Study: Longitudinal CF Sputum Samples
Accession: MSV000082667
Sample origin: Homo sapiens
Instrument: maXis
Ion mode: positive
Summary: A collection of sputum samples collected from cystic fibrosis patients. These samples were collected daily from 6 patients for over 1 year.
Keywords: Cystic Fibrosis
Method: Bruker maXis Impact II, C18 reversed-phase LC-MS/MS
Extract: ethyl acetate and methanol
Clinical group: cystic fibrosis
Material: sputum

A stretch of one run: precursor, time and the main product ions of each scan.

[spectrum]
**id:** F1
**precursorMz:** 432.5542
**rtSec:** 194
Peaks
84.0419	143
84.0756	164
102.0505	138
110.0666	554
120.0759	1000
129.0986	386
130.0667	130
132.1002	124
136.0705	132
147.0707	134
173.0881	196
173.1195	137
186.0854	159
200.1487	132
201.1190	213
202.1065	256
212.1080	132
215.1361	592
216.1289	141
225.0942	125
227.1013	222
249.1187	167
251.1475	229
258.1011	186
259.0991	117
275.1240	452
285.1383	228
304.1553	138
312.1912	189
318.1571	267
356.1714	122
404.1780	198
410.2050	208
417.1988	162
417.7029	191
429.2453	142

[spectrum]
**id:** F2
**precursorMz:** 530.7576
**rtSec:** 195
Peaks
86.0914	317
101.0650	274
116.0631	229
118.0817	226
120.0737	315
130.0693	234
136.0691	370
157.0930	319
173.1251	226
197.1225	221
199.0630	210
200.1376	380
201.1231	362
215.1374	1000
225.0630	358
225.0981	276
227.1701	325
229.1517	231
243.1111	216
246.1413	250
253.1145	306
263.1001	394
263.1347	480
268.1359	399
269.1484	230
273.1275	249
284.1172	231
287.1333	311
288.0752	232
342.0921	237
394.6920	221
416.7059	237
455.9138	221
472.2099	253
520.5050	311
530.7621	297

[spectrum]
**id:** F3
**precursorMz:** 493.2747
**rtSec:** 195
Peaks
84.0398	163
102.0494	225
110.0674	480
120.0765	322
126.0511	179
129.0990	225
136.0726	206
156.0736	1000
157.0703	107
167.0761	137
167.1149	232
178.1261	102
181.0995	236
185.0538	192
197.1227	177
199.1069	251
203.0715	228
214.0960	118
216.0957	111
223.0732	108
223.1044	119
229.1230	126
229.1499	112
231.0615	141
251.1465	257
269.1651	135
284.1194	121
333.0735	108
354.1510	125
359.7511	110
363.1397	103
438.7244	103
445.2168	103
461.2495	126
474.2318	115
493.2758	306

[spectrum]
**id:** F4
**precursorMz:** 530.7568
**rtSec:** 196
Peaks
110.0664	484
120.0760	1000
130.0621	254
131.0767	287
159.0852	417
183.1091	283
199.1781	272
201.1198	487
213.1584	254
215.1387	837
227.1725	258
228.1317	308
229.1149	707
229.1526	356
240.1370	460
246.1391	297
249.1132	249
256.1038	244
259.1036	286
263.1011	312
263.1333	296
264.1376	283
268.1388	774
273.1343	665
286.1469	313
288.0841	378
387.2157	405
398.1916	345
416.7097	386
417.7018	244
473.2183	251
512.2637	546
516.7003	314
517.2049	400
522.7343	264
528.2938	300

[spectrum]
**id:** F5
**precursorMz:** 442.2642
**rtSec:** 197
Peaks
84.0404	91
84.0732	131
86.0918	102
102.0516	96
110.0703	127
120.0748	186
129.0976	103
167.0761	122
167.0924	90
182.0791	189
186.1235	93
187.1381	122
199.0521	101
199.1763	147
201.0833	94
201.1201	240
214.1176	1000
215.1019	109
215.1284	239
229.1507	451
231.0985	111
231.1657	94
251.0976	155
269.1274	91
271.1124	126
282.1579	117
288.1216	128
299.2116	124
327.1996	374
361.7164	95
366.6970	98
385.1792	128
412.3047	110
414.2459	106
426.2775	120
435.2542	90

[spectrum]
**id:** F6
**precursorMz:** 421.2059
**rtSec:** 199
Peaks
86.0892	171
91.0517	105
102.0525	155
110.0661	131
115.0487	96
116.0683	122
120.0758	331
127.0825	118
129.0987	1000
136.0725	366
143.1145	156
153.0993	97
155.0767	155
156.0695	157
159.0886	93
173.0898	244
174.1257	116
186.1197	604
187.1184	123
188.0664	125
199.1086	114
201.0873	151
201.1180	194
215.1363	116
225.0990	115
227.1126	92
229.1243	134
244.1587	93
299.1508	169
300.1315	98
300.1610	225
301.1669	112
361.1886	114
389.1949	108
397.2221	108
413.2711	138

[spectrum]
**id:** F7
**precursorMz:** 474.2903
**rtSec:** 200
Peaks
86.0920	988
87.0485	169
98.0565	213
110.0674	190
120.0769	732
129.0968	634
130.0816	194
131.0821	189
132.0983	438
136.0699	506
140.0122	162
141.0953	214
143.1165	179
157.1298	1000
159.0724	185
171.1109	196
177.0983	194
183.1084	153
185.0520	167
185.1296	389
186.1219	144
188.1012	169
201.1223	417
203.1360	280
211.1451	305
215.1360	414
225.0896	161
229.1494	161
254.1490	490
255.1461	154
272.1558	212
295.1330	160
308.1196	147
310.2050	155
333.1531	151
460.2651	151

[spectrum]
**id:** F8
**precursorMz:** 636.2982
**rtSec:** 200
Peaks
86.0922	134
120.0740	150
121.0780	136
129.0989	556
136.0737	170
137.0739	160
159.0890	175
166.0830	154
173.1267	147
197.1231	148
201.1183	1000
202.1193	164
215.0771	146
215.1370	203
217.0771	246
229.1153	393
231.0925	251
233.1839	143
243.1297	266
244.0950	186
245.0958	146
246.1412	254
263.0999	159
263.1376	181
296.1244	153
307.0976	162
314.1604	151
324.1359	162
328.1261	160
354.1526	174
357.1765	257
374.1306	149
389.1195	207
390.1788	408
473.2015	168
634.3810	180

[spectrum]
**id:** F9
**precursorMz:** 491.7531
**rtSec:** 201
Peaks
110.0644	300
116.0628	197
120.0766	399
129.0993	128
136.0746	226
143.1145	153
159.0896	163
169.0935	196
170.0611	168
176.1035	156
186.1206	199
187.1050	1000
201.1177	306
207.1093	141
215.1361	574
216.1377	140
217.0780	154
223.1518	456
229.1158	403
229.1524	189
234.1639	128
244.0878	152
245.0743	571
248.1342	135
251.1491	286
263.1349	328
312.1845	173
318.2165	160
327.2029	129
359.6665	158
376.1849	158
381.1967	153
388.2170	131
393.1664	152
450.0114	147
460.8221	128

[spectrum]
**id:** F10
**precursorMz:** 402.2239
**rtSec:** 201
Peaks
86.0914	152
91.0509	110
110.0637	133
120.0783	266
124.0815	126
129.0980	188
136.0742	175
140.0636	106
143.1129	145
157.0918	96
157.1337	164
173.1255	1000
174.1306	99
185.1100	153
187.1451	172
200.1407	118
203.1006	161
209.1374	131
212.1370	168
217.1025	144
221.0881	97
227.0692	143
229.1206	143
237.1366	215
251.0937	99
254.1595	401
280.1853	115
302.0236	105
302.1633	137
305.1538	123
319.0972	98
323.0993	98
332.1366	127
373.2325	211
384.2000	154
385.2215	129

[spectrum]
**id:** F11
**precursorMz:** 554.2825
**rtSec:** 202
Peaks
103.0474	99
110.0669	239
113.0669	189
116.0659	94
120.0763	421
136.0715	251
143.0759	185
157.0921	150
161.0884	138
166.0832	274
173.1256	1000
174.1326	113
183.1181	128
183.1507	109
187.1409	125
188.0605	141
193.0951	94
201.1220	475
202.1194	104
215.1325	132
228.0793	113
228.1330	126
229.1181	100
229.1521	322
239.1148	97
254.1445	92
267.1339	283
268.1301	97
270.1414	273
274.1142	120
288.1559	107
318.1508	109
371.2379	117
424.5083	109
440.2037	94
540.2653	92

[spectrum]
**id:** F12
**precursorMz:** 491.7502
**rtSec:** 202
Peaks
83.0566	105
84.0781	105
86.0885	125
110.0685	116
116.0654	162
118.0817	152
120.0769	259
121.0755	102
129.0975	176
136.0731	144
177.0956	114
185.0540	111
187.1026	1000
190.0831	123
201.1241	328
202.1215	137
215.1389	259
216.0952	146
217.0849	104
227.1017	175
229.1154	174
229.1523	307
238.1692	106
241.1372	103
243.1535	124
244.1323	127
245.0709	124
245.1771	112
247.1314	161
249.1181	153
251.1492	320
261.0949	102
263.1430	221
312.1969	120
380.1802	110
388.7306	109

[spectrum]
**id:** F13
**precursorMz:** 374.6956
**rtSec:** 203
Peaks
84.0356	90
84.0744	198
86.0908	188
98.0173	100
102.0501	141
110.0651	151
120.0769	353
121.0762	92
129.0978	410
130.0576	85
130.0997	97
131.1131	130
132.0970	101
136.0355	128
136.0718	214
159.0898	87
173.0874	146
181.0620	268
186.0905	98
197.1298	143
199.0694	118
213.0873	91
215.1392	227
217.0792	605
225.1157	153
229.1531	1000
230.1548	101
231.1103	92
243.1349	220
244.1665	105
254.1170	79
254.1486	78
266.1515	130
276.1731	86
312.6788	79
357.2440	105

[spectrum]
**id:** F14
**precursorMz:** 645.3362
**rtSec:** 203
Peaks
110.0679	173
120.0760	84
187.1042	182
201.1177	105
209.0979	101
212.1018	119
215.1308	113
217.1179	138
223.1518	700
224.1554	188
227.1124	126
229.1489	83
233.1492	112
251.1467	1000
251.2509	88
252.1610	146
315.1654	103
340.1524	81
388.6850	85
433.2392	79
478.2033	83
485.2736	97
489.2786	80
494.2713	193
495.2785	87
528.2399	105
530.2484	101
539.5446	79
584.7987	85
601.0965	83
614.3619	80
629.2914	87
629.8108	77
643.0190	83
643.3440	84
645.3347	582

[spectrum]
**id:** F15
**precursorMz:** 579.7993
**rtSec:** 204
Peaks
120.0756	208
129.0956	173
159.0895	125
203.0970	171
205.0952	111
215.1383	480
216.0954	142
229.1223	112
229.1573	123
231.0975	141
231.1651	196
244.1607	149
263.1415	135
279.1315	123
285.1302	106
296.1496	135
301.1524	128
306.1477	136
312.1892	749
313.1912	124
318.1103	111
371.2167	169
432.1497	117
472.7028	108
506.2927	117
513.2454	108
513.5889	174
532.6747	110
545.2028	113
568.7903	130
569.2473	135
572.2799	119
577.2311	128
577.3898	111
578.2685	310
579.8024	1000

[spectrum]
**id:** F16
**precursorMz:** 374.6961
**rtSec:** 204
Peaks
84.0375	96
84.0784	107
86.0929	128
91.0471	84
98.0188	88
102.0511	130
110.0662	205
115.0803	80
116.0697	118
120.0784	324
129.0987	826
139.0511	118
146.0914	73
156.0709	79
157.0572	136
159.0798	106
166.0815	127
169.0757	82
181.0584	291
199.0686	150
201.1254	113
204.1369	103
217.0777	308
226.1476	171
229.1525	1000
231.1121	107
238.1079	75
255.1355	74
261.1359	95
269.0953	73
276.1699	101
302.1340	82
311.1085	95
312.1046	75
339.1772	80
344.1865	75

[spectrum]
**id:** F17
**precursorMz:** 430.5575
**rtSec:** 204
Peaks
86.0908	180
110.0657	627
120.0762	1000
129.0981	106
130.0666	141
131.0746	122
138.0596	96
141.0975	148
147.1064	125
169.0948	256
170.0569	122
170.1031	125
173.1249	285
178.1302	267
186.1227	124
201.0823	111
201.1192	264
209.0978	151
211.0962	133
215.1326	122
221.1215	224
223.1531	870
227.1110	978
229.1553	384
237.1341	229
251.1490	941
252.1537	136
263.1318	107
284.1015	99
298.1390	283
306.1528	98
326.1786	176
336.1645	96
397.2181	132
419.2375	225
424.8918	104

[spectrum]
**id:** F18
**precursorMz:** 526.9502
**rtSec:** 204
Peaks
110.0695	171
120.0752	801
129.0958	215
130.0962	184
155.0770	184
166.0826	256
185.1629	234
195.1149	209
197.1243	223
209.0967	209
211.1431	221
212.1082	172
213.1561	551
215.1407	346
216.1419	198
226.1139	159
226.1528	176
229.1513	302
249.1183	1000
253.1148	948
263.1445	181
266.1193	202
268.1362	189
273.1242	229
277.1179	644
299.1662	199
300.1554	208
312.1913	495
421.2556	156
446.2237	173
482.2638	159
506.2589	174
508.2773	260
519.2644	182
524.2322	179
526.9455	190

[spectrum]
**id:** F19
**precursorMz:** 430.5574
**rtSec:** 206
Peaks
86.0921	151
87.0493	120
97.0709	132
110.0672	671
116.0640	141
120.0753	1000
129.0959	287
130.0585	122
166.0533	207
167.0901	140
169.0946	482
173.1261	484
186.1165	194
190.0892	201
201.1207	294
202.1249	187
209.1377	219
216.1180	208
223.1548	658
224.1612	168
227.1104	674
227.1429	132
229.1158	123
229.1502	341
237.1409	232
243.1376	203
243.1615	187
251.0533	151
251.1098	123
251.1473	523
252.1508	125
272.1672	136
298.1373	273
300.0932	126
326.1807	240
398.2207	138

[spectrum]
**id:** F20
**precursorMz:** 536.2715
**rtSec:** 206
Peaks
84.0753	146
102.0467	137
115.0825	62
120.0761	1000
121.0781	98
129.0964	127
130.0777	97
136.0728	93
171.1091	161
188.0686	80
197.1259	103
201.0833	215
205.0919	85
211.1398	64
212.1047	168
212.1825	62
213.0837	119
227.1030	64
231.1174	90
241.0810	105
243.1238	71
249.1202	135
253.0896	62
253.1680	62
277.1165	200
292.1194	66
312.1870	66
314.1969	71
334.1523	63
347.1675	72
348.1595	69
387.1093	62
399.2161	62
443.2064	88
478.1864	66
504.2071	67

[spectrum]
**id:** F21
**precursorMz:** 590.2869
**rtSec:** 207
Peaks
136.0710	907
165.0480	118
169.0557	82
182.0773	865
183.0809	81
183.1462	79
187.0677	104
193.0949	341
201.1194	116
211.1385	108
215.1427	87
226.0809	80
229.1519	140
239.1029	1000
240.0993	101
263.1114	87
265.1208	139
293.1115	352
304.1233	117
322.1544	149
340.1568	335
350.1314	377
377.1452	98
393.2214	80
395.1991	142
406.7193	81
411.2424	94
421.2148	333
422.2220	139
439.2271	363
440.2325	115
463.2370	92
499.7467	92
503.2525	122
531.2089	83
536.2778	116

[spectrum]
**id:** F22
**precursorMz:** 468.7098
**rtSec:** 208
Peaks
120.0763	319
129.0983	664
130.0627	202
132.0757	315
136.0722	133
144.0758	112
159.0885	1000
170.0564	639
186.1189	95
190.0626	176
195.0840	118
197.1233	157
199.1065	92
202.0828	124
215.1368	127
219.0756	167
229.1165	216
229.1507	100
231.0661	125
233.0946	92
240.1316	212
242.1477	137
257.0961	108
260.1935	249
285.0833	88
286.1373	99
294.1444	84
334.0954	89
353.1760	128
362.0978	127
371.2268	102
389.2348	131
400.1229	102
417.1405	86
460.2050	130
460.6928	102

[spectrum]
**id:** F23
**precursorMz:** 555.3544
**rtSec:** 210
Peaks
84.0369	49
86.0896	63
102.0517	103
107.0449	40
116.0655	42
120.0753	92
129.0990	99
132.0993	46
147.1075	126
167.0777	44
171.1103	41
182.0751	58
201.1198	86
218.1451	124
227.1661	47
228.1331	43
229.1514	164
260.1933	43
263.1108	39
277.1146	56
295.1641	38
297.1545	274
320.1175	41
325.1480	383
326.1516	138
335.1347	55
376.2394	41
410.2343	108
410.2717	44
438.2389	143
450.2354	40
482.5212	39
496.3653	54
503.7146	55
546.8524	41
555.3539	1000

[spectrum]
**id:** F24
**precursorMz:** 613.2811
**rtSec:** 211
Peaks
132.0977	126
136.0721	1000
141.0623	150
159.0740	566
166.0837	119
187.0752	282
187.1029	176
215.1395	131
221.0950	182
237.1201	130
240.1281	113
251.1427	159
258.1104	152
280.1633	144
286.1443	121
325.1858	185
332.1132	192
356.2104	113
358.1344	113
361.1778	157
383.2018	183
384.2233	190
387.2210	439
407.1538	174
435.1930	137
478.1932	170
483.2861	194
520.2430	399
520.7626	214
521.2554	197
548.2946	152
604.2784	257
604.7817	145
609.9609	117
610.2989	273
613.2742	188

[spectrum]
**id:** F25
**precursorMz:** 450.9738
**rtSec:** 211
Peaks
86.0900	332
104.0455	134
110.0688	152
116.0658	131
120.0764	351
127.0838	127
129.0993	612
130.1004	147
136.0716	154
159.0872	167
173.1256	1000
185.0978	118
197.1641	158
199.1760	775
201.1183	220
202.1195	113
226.1487	349
227.1738	246
232.1235	147
237.1343	223
240.1303	329
241.1355	113
242.1837	154
256.1446	146
260.1956	116
263.1325	116
281.1102	182
286.1458	118
351.7059	131
355.1751	154
382.2432	248
386.2422	115
401.2309	126
416.6614	127
422.2508	117

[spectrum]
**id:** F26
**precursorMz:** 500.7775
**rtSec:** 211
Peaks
102.0532	44
118.0787	36
120.0786	71
129.0986	169
131.0780	87
136.0731	56
159.0884	575
170.0573	75
173.1257	856
174.1292	89
175.1314	55
185.0876	51
201.1207	260
215.1365	1000
216.1420	119
226.1522	65
243.1327	58
254.1139	98
254.1530	54
272.1235	77
284.1631	55
298.1517	156
302.1683	95
313.1866	44
315.1790	180
342.1817	68
349.7266	57
355.1973	60
364.1932	50
387.2046	53
392.2147	64
400.2177	112
428.2135	38
486.2545	339
487.2581	39
488.2638	46

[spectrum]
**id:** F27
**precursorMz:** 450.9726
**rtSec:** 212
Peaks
84.0747	120
86.0925	388
117.0617	108
127.0814	188
129.0975	710
130.0984	117
155.0775	213
159.0865	113
171.1079	167
173.1249	860
185.0514	109
187.1398	141
199.1782	1000
201.1179	143
205.0869	108
215.1325	123
218.1337	112
226.1200	113
226.1485	224
227.1718	275
228.1723	146
229.1180	197
229.1527	180
230.0762	152
240.1256	160
254.1551	143
258.1421	228
260.1949	317
283.1673	126
302.1625	105
339.1998	110
363.7477	117
371.2231	206
377.1988	111
384.1975	133
401.2308	277

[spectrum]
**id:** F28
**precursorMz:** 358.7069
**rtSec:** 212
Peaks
84.0378	68
86.0906	89
87.0525	69
96.0679	53
101.0673	103
113.0673	107
116.0649	113
120.0739	162
128.1055	110
141.1096	57
145.0505	55
156.0811	57
166.0830	68
168.0920	53
173.1243	1000
174.1255	74
180.1100	70
185.0999	414
194.1303	138
201.1229	93
209.0907	63
209.1318	69
211.1277	69
212.1379	156
229.1476	58
237.1316	362
242.1400	120
245.1585	63
249.0905	59
254.1590	660
256.1283	97
263.0993	94
263.1477	75
313.1692	57
329.1326	58
356.2139	53

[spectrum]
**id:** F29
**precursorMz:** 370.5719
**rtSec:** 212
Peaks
84.0745	168
86.0902	127
110.0656	186
111.0384	139
112.0816	131
127.0781	115
129.0979	445
130.0806	114
147.1068	140
155.0774	494
157.1048	259
159.0720	133
183.1442	131
186.1196	138
187.0684	137
197.1643	114
200.1456	151
207.1674	116
209.1148	115
218.1461	197
225.1657	186
226.1233	107
235.1505	111
242.1961	777
248.1455	120
257.1309	116
270.1896	714
271.1958	265
279.0459	110
282.1413	120
284.1209	985
300.1545	479
303.1686	107
355.2778	1000
356.2797	156
365.2719	148

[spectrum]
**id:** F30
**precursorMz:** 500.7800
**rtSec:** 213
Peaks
86.0921	53
116.0648	100
120.0779	55
129.0975	195
131.0767	308
132.0971	100
159.0857	627
160.0909	58
167.0793	49
173.1245	1000
174.1285	92
185.0885	96
201.1198	247
215.1364	707
216.1413	126
228.0957	64
254.1107	149
254.1474	71
270.1624	92
272.1213	122
298.1513	114
298.6949	49
302.1720	61
306.6757	52
315.1803	178
349.7298	124
355.1944	53
387.1948	74
392.2075	54
395.2096	53
400.2168	114
400.7184	58
421.2440	58
457.2558	56
486.2555	330
487.2642	86

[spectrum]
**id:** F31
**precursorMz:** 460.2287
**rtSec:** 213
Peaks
86.0919	278
88.0334	274
110.0639	233
118.0833	546
120.0749	514
129.0971	884
130.0631	778
136.0697	337
159.0883	1000
171.1071	258
173.1244	305
187.0818	155
187.1051	327
188.1082	193
197.1594	167
201.1199	231
203.0628	162
225.0962	164
228.1284	209
229.1546	255
233.1097	621
237.1210	310
260.0842	172
263.0996	198
283.0942	156
283.1396	189
285.0833	164
328.1946	165
330.1601	156
330.6837	155
342.2472	209
350.1902	150
355.1880	155
400.1641	159
414.2361	236
428.1749	160

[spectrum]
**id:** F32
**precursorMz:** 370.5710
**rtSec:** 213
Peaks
86.0920	301
110.0740	167
116.0692	237
120.0753	273
129.1010	550
130.0829	261
139.0833	158
147.1094	245
155.0791	370
156.0765	144
157.1024	468
157.1311	230
159.0887	209
169.0943	119
183.1451	273
186.1207	259
187.0667	319
213.1200	143
218.1477	171
219.1485	161
225.1659	329
227.1700	136
231.1149	160
236.1855	137
242.1953	346
256.1287	180
269.2033	120
270.1879	445
271.1893	136
284.1236	905
297.2007	133
300.1537	388
300.2151	130
331.2313	117
355.2797	1000
356.2787	360

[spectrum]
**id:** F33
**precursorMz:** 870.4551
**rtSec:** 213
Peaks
243.1278	87
270.1076	57
285.1497	41
287.1350	50
301.1107	42
341.2242	50
398.1636	314
399.1657	85
399.2203	45
451.2249	49
455.2129	78
469.2478	69
480.2088	58
494.2228	52
497.2338	207
498.2393	50
511.2499	66
582.3207	44
609.2474	41
610.3156	74
611.3093	57
622.2760	140
623.2897	92
628.3279	1000
629.3291	341
630.3334	74
640.2947	267
641.2928	89
693.3705	45
721.2836	50
721.3544	148
739.3591	328
740.3600	91
852.4460	48
853.4377	73
870.4570	790

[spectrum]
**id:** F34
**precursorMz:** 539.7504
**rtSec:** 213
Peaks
86.0904	352
120.0782	612
129.0940	168
136.0695	214
146.0578	288
159.0924	157
169.0978	279
182.0843	143
183.1451	190
185.1632	160
186.0863	152
188.0677	1000
205.0969	195
206.0940	165
225.1230	170
231.0929	541
235.1110	343
241.0773	201
243.1321	156
249.1235	388
259.0895	687
263.1387	154
264.1345	178
267.1284	327
270.1098	142
277.1162	534
279.1686	723
280.1772	207
286.1748	488
345.1813	176
378.1694	203
383.2831	185
406.1501	156
483.2184	273
484.2221	153
528.2422	236

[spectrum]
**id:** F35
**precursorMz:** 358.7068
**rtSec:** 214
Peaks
86.0903	291
110.0673	47
112.0820	117
113.0683	150
114.0686	42
115.0843	128
116.0658	126
120.0771	149
128.1017	131
141.1011	39
143.0766	43
157.1072	78
169.0788	39
173.1259	1000
174.1273	97
185.0997	427
192.1061	34
193.1420	68
194.1274	102
195.1108	273
209.1351	48
212.1446	37
217.1352	70
237.1327	350
238.1387	68
242.1248	35
244.1418	42
254.1601	519
255.1620	94
259.1523	174
260.1580	45
263.1349	196
272.1751	73
304.1779	40
322.1864	37
356.2014	43

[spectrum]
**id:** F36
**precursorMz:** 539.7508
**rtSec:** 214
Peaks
86.0910	120
120.0781	186
129.0964	143
136.0742	174
141.0958	139
159.0910	136
166.0824	163
183.1101	93
183.1453	220
187.1024	137
188.0687	1000
189.0688	249
201.1208	255
205.0916	208
215.1369	79
226.1164	93
229.1545	125
235.1157	136
235.1402	78
259.0962	86
267.1394	109
268.1169	84
277.1127	75
279.1704	140
286.1754	186
298.1362	79
368.1798	80
381.1623	120
382.1639	89
387.2274	77
406.2069	84
411.2225	99
438.2195	90
474.2240	83
483.2310	102
492.2209	130

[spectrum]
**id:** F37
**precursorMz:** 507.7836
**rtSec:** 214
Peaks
86.0914	126
91.0511	129
102.0535	201
112.0862	131
120.0764	388
121.0830	153
129.0977	342
136.0704	414
159.0897	416
160.0903	204
166.0823	168
171.1087	129
173.1243	902
182.0727	156
185.1587	449
199.1806	143
201.1209	266
207.1176	135
213.1588	346
215.1351	1000
216.1416	148
229.1178	409
229.1507	164
230.0729	237
231.0741	142
237.1239	170
243.1264	129
263.1372	153
270.1771	338
277.1189	347
279.1691	213
298.1466	217
302.1714	179
341.2202	266
423.2775	145
500.2833	182

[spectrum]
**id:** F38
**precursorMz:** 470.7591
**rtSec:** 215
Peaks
102.0497	172
110.0672	387
120.0761	1000
129.0950	163
136.0726	139
171.1112	229
185.0872	149
193.0940	107
201.1204	336
211.1081	119
215.1414	168
216.1328	165
217.1030	106
217.1355	125
228.1308	156
229.1172	129
229.1524	338
230.1550	259
231.1255	109
233.1614	588
234.1655	179
235.1058	174
243.1355	110
243.1546	123
248.1594	314
254.1530	169
261.1576	173
326.1789	135
330.1771	185
355.2798	178
410.2426	107
428.2372	205
429.2093	175
446.2603	654
447.2815	136
468.3701	196

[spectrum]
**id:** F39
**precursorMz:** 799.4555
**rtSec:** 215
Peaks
120.0755	80
185.1266	99
187.0723	153
187.1047	486
202.0826	100
213.1566	138
229.1287	127
229.1540	140
255.1338	80
263.1333	93
286.1387	84
288.1541	278
300.1537	518
301.1563	161
350.1690	126
363.7093	81
383.1953	81
383.2312	91
399.2241	662
401.2080	231
413.2456	109
438.2293	87
482.2520	134
500.2688	460
501.2966	84
512.3062	424
513.3051	134
514.2839	155
515.2861	82
527.2592	86
568.3258	157
585.3633	130
595.3417	175
613.3545	1000
614.3596	278
799.4468	89

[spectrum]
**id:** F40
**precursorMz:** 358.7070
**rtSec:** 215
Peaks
86.0899	193
87.0487	58
113.0641	55
115.0830	103
116.0663	145
120.0756	284
121.0784	71
127.0784	51
128.1026	164
129.0586	39
130.0610	51
155.0788	59
159.0850	51
173.1237	1000
174.1260	121
185.1011	215
195.1102	142
196.1151	49
201.1214	66
209.1420	51
212.1376	124
216.9050	39
217.1358	70
226.2028	41
227.1094	54
237.1318	368
238.1373	41
244.0907	44
244.1413	40
254.1595	440
255.1625	87
259.1522	317
260.1570	87
263.1377	176
272.1677	39
343.1964	40
